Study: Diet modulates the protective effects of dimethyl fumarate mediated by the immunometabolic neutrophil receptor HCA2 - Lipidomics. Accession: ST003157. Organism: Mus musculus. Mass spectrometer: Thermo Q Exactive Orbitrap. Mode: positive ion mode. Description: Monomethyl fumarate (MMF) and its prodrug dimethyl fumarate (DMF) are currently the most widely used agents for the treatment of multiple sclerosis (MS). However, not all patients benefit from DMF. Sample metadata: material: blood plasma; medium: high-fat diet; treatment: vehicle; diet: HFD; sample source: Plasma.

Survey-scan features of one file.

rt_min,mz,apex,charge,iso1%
10.69,1934.937,2.2e6,-,-
10.69,1175.363,1.9e6,-,-
10.74,1480.887,7.4e6,-,-
10.74,1605.669,2.6e6,-,-
10.80,2405.777,9.2e6,1,100
10.80,1999.969,4.8e6,2,157
10.80,2415.768,3.3e6,-,-
10.87,1604.202,9.6e6,-,-
10.87,757.624,6.7e6,1,55
10.87,1602.145,4.7e6,1,119
10.87,1621.977,3.7e6,-,-
10.87,792.558,3.6e6,-,-
10.87,603.535,3.5e6,-,-
10.87,2846.583,3.4e6,2,179
10.87,405.293,3.2e6,-,-
10.87,2450.766,3.1e6,-,-
10.87,405.042,3.1e6,2,50
10.87,1622.424,2.9e6,-,-
10.87,2834.575,2.4e6,2,209
10.87,1613.154,2.3e6,-,-
10.87,2039.987,2.1e6,-,-
10.87,2424.772,1.9e6,-,-
10.87,2449.252,1.1e6,2,195
10.92,1630.214,5.7e6,-,-
10.92,2858.068,3.8e6,-,-
10.92,2444.779,3.6e6,1,88
10.92,2044.463,2.0e6,2,129
10.98,1226.887,8.9e6,2,83
10.98,2427.762,7.4e6,-,-
10.98,2046.975,7.0e6,2,283
10.98,2440.277,4.3e6,2,195
10.98,2039.492,3.4e6,-,-
10.98,821.589,3.3e6,-,-
10.98,2857.568,2.8e6,1,195
10.98,272.527,2.0e6,-,-
10.98,2465.770,2.0e6,-,-
10.98,272.638,1.7e6,-,-
10.98,272.583,1.6e6,-,-
10.98,2046.466,1.5e6,-,-
11.02,796.617,8.0e6,1,49
11.02,751.549,4.7e6,-,-
11.02,848.552,2.6e6,1,55
11.02,732.590,1.7e6,-,-
11.02,2436.769,1.6e6,-,-
11.07,2416.771,9.2e6,1,114
11.07,1619.682,9.2e6,-,-
11.07,2417.266,9.1e6,-,-
11.07,2404.769,8.9e6,1,111
11.07,1607.186,8.0e6,2,114
11.07,1214.382,7.2e6,-,-
11.12,1546.179,9.8e6,1,96
11.12,1989.970,7.9e6,1,57
11.12,1999.972,7.2e6,-,-
11.12,2000.473,6.9e6,1,87
11.12,1990.483,6.6e6,-,-
11.12,634.540,6.3e6,1,52
11.12,2405.273,6.0e6,2,165
11.12,815.631,5.4e6,-,-
11.12,2391.759,4.3e6,2,201
11.12,599.504,3.7e6,-,-
11.12,2396.269,1.9e6,-,-
11.18,1964.992,8.1e6,2,299
11.18,1571.980,7.0e6,1,99
11.18,1572.409,5.9e6,1,111
11.18,2762.584,5.8e6,1,132
11.18,1573.026,5.4e6,-,-
11.18,2368.778,4.8e6,2,228
11.18,2753.587,3.3e6,-,-
11.18,787.184,3.1e6,-,-
11.18,393.293,3.0e6,-,-
11.18,393.043,3.0e6,2,44
11.18,846.633,2.6e6,-,-
11.18,2379.260,2.4e6,-,-
11.18,1581.205,1.8e6,1,101
11.18,262.084,1.6e6,-,-
11.18,2390.755,1.5e6,-,-
11.18,269.846,1.4e6,-,-
11.18,269.918,1.4e6,-,-
11.22,2751.591,6.9e6,-,-
11.22,2753.092,4.4e6,-,-
11.22,2372.789,4.4e6,-,-
11.22,2762.073,3.9e6,1,230
11.22,2378.771,2.8e6,-,-
11.22,1984.970,2.3e6,2,120
11.22,1530.140,1.3e6,-,-
11.22,663.453,1.1e6,-,-
11.22,264.471,8.1e5,-,-
11.27,1583.185,9.5e6,2,164
11.27,1975.979,7.6e6,2,219
11.27,1190.392,6.6e6,2,166
11.27,2773.562,5.9e6,1,115
11.27,2773.065,3.7e6,1,205
11.27,1998.977,2.3e6,-,-
11.27,2644.312,2.3e6,-,-
11.27,264.527,2.0e6,-,-
11.27,264.639,1.8e6,-,-
11.27,264.583,1.7e6,-,-
11.27,264.694,9.4e5,-,-
11.31,1986.969,9.5e6,2,217
11.31,2000.976,6.1e6,-,-
